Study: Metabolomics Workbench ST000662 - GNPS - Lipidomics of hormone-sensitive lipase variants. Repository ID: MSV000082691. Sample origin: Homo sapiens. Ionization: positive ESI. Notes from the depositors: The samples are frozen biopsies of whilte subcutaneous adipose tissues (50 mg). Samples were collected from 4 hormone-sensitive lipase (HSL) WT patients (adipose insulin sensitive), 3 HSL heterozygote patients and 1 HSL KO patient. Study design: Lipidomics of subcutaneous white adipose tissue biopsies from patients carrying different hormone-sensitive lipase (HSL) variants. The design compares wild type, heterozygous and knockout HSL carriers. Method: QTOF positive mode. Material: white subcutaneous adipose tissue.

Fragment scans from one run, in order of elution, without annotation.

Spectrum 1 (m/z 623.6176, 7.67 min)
strong (>30%): 623.621
medium (5-30%): 59.065 195.036 327.289 337.277 588.508 589.522
weak (<5%): 116.969 265.270 267.160 325.276 326.277 339.310 430.105 563.436 565.564 605.531 607.538

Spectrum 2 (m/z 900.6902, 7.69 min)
strong (>30%): 900.695
medium (5-30%): 601.519 603.534
weak (<5%): 237.085 575.503 577.517 601.408 603.426 644.455 768.576 840.521 865.655 865.699 882.686 882.711 883.690 883.773 897.942

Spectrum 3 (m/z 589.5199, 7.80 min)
strong (>30%): 554.512 589.518
medium (5-30%): 313.274 314.277 315.280 316.282
weak (<5%): 286.246 287.248 342.308 343.311 344.313 395.074 552.501 553.508 572.522

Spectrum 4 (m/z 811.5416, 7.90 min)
strong (>30%): 217.018 617.513
medium (5-30%): 617.181
weak (<5%): 793.683

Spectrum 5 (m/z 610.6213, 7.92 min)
strong (>30%): 313.274 337.276 575.508 610.622
medium (5-30%): 59.065 236.236 263.237 311.258 326.305 339.291 561.517 593.509 593.546
weak (<5%): 311.292 341.317 355.067 550.298 577.547

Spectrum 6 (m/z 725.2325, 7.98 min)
strong (>30%): 643.528 725.230
medium (5-30%): 59.064 452.346 578.522 667.529
weak (<5%): 343.196 425.327 426.331 451.343 550.484 577.521 665.468 665.509 722.930

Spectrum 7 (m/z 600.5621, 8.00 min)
strong (>30%): 565.521 600.571
medium (5-30%): 313.274 327.290
weak (<5%): 266.284 299.259 312.326 341.307 583.529 598.662

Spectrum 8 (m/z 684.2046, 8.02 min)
strong (>30%): 429.089 684.205
medium (5-30%): 221.084 341.019 355.070
weak (<5%): 73.049 147.066 207.032 266.998 281.052 295.104 324.985 359.027 400.986 445.119 475.012 489.056 537.485

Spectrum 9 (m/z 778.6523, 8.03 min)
strong (>30%): 778.649
medium (5-30%): 465.396 479.337 505.389 561.453 589.489 603.534 743.624 761.628
weak (<5%): 467.411 481.391 491.409 507.404 519.442 533.421 563.467 575.502 591.501

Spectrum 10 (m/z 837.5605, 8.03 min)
strong (>30%): 643.529 778.611
medium (5-30%): 217.017 654.619 837.558
weak (<5%): 765.566 802.661 819.655

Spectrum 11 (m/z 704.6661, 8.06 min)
strong (>30%): 704.669
medium (5-30%): 59.064 381.301 407.317 489.394 517.429 687.561
weak (<5%): 184.074 304.219 379.259 409.332 491.419 573.491 599.502 628.607 644.517 645.171 655.501

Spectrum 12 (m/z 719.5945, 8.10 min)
strong (>30%): 719.590
medium (5-30%): 59.064 659.492
weak (<5%): 319.194 321.211 375.221 377.234 437.304 463.347 603.545 604.538 616.170 637.517 660.172

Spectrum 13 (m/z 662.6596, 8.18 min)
strong (>30%): 341.306 662.655
medium (5-30%): 59.064 203.179 287.236 542.912 627.538 644.624 645.547
weak (<5%): 147.116 171.116 361.273 361.285 525.896 604.603 633.537 644.526 644.587

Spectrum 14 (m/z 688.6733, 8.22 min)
strong (>30%): 688.675
medium (5-30%): 59.062 341.307 600.508 653.560 670.492 671.557
weak (<5%): 59.071 261.221 295.240 313.249 332.265 369.286 407.315 561.481 630.602 653.543 671.508

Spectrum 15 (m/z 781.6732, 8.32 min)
strong (>30%): 781.673
medium (5-30%): 467.409 468.414 494.430 508.409 522.460 535.436 536.439 563.469 564.469 592.502 764.653
weak (<5%): 481.390 482.391 507.405 510.425 578.525 591.501

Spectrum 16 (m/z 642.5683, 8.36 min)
strong (>30%): 341.301 607.558
medium (5-30%): 339.289 340.293 342.309 343.311 369.301 383.317 397.332 411.347 425.363 439.379 453.394 467.409 481.426 509.456 537.488 625.569

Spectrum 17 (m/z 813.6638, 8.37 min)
strong (>30%): 813.660
medium (5-30%): 519.441 533.420 613.483
weak (<5%): 179.143 184.073 277.216 383.318 521.455 531.404 547.472 557.421 559.436 575.504 585.455 587.470 615.498 795.665

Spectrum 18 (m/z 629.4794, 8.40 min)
strong (>30%): 629.477
medium (5-30%): 293.211 594.556
weak (<5%): 195.037 275.197 291.196 327.289 328.292 339.287 341.304 342.309 355.283 356.291 361.274 524.471 537.498 627.497 627.584

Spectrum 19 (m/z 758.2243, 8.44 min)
strong (>30%): 281.052 429.090 503.108 758.223
medium (5-30%): 147.066 207.032 221.084 295.104 326.966 341.019 355.071 415.037
weak (<5%): 266.999 299.062 369.123 475.004 741.198 755.821

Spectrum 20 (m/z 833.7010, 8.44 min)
strong (>30%): 833.700
medium (5-30%): 293.211 523.472 577.448 605.478
weak (<5%): 59.064 520.447 535.438 536.440 538.457 546.459 548.477 588.473 590.486 616.502 798.667 815.677 816.678

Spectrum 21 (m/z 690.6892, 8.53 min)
strong (>30%): 690.688
medium (5-30%): 59.064
weak (<5%): 261.222 317.248 369.335 411.348 412.350 433.341 434.335 520.515 545.477 574.491 602.524 614.619 630.539 632.634 672.559 672.605

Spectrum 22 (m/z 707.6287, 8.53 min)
strong (>30%): 407.316 408.320 409.332 410.336 574.492 602.524
medium (5-30%): 411.348 412.350 433.332 434.336 436.350 489.395 490.399 518.430 519.441 520.445 601.519 690.576

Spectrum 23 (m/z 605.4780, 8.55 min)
strong (>30%): 605.479
medium (5-30%): 293.212
weak (<5%): 71.088 95.088 99.082 217.020 275.203 294.217 295.219 603.561

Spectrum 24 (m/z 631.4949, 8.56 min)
strong (>30%): 631.493
medium (5-30%): 262.254 263.256 293.212
weak (<5%): 250.253 265.253 275.200 280.264 281.267 294.215 601.613 613.488 613.612 629.494

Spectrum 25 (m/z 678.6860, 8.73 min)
strong (>30%): 678.684
medium (5-30%): 59.064
weak (<5%): 133.087 266.288 390.301 449.358 580.532 602.628 618.177 619.162 619.191 620.640 660.658 661.448 661.460 661.604 676.532 676.551

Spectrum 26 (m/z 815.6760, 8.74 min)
strong (>30%): 815.672
medium (5-30%): 521.456 523.472 533.419 559.435 587.466 615.498
weak (<5%): 184.072 195.035 219.174 275.200 277.217 531.402 549.490 561.451 577.518 589.480 797.673

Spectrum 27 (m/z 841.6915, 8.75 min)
strong (>30%): 841.691
medium (5-30%): 277.217 547.473 559.436 561.451 587.468 613.483
weak (<5%): 179.143 275.201 351.254 537.452 549.488 585.449 589.482 603.534 615.499 823.685 839.031

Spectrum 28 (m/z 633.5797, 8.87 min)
strong (>30%): 264.268 265.272 293.212 294.215 615.627 633.583
medium (5-30%): 252.269 282.281 283.281 295.219 603.624 615.501
weak (<5%): 81.073 95.085 253.272 275.202 276.203 571.184

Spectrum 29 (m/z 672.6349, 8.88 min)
strong (>30%): 397.333 398.335 399.339 412.353 413.356 539.496 553.510
medium (5-30%): 370.309 385.321 426.369 427.371 455.400 483.431 511.464 525.478 538.493 552.512 567.522

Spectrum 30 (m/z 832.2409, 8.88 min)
strong (>30%): 355.072 832.241
medium (5-30%): 221.085 267.000 281.053 341.020 415.039 429.090 503.108 577.127
weak (<5%): 147.066 207.033 295.104 326.968 400.986 489.056 815.215 829.600
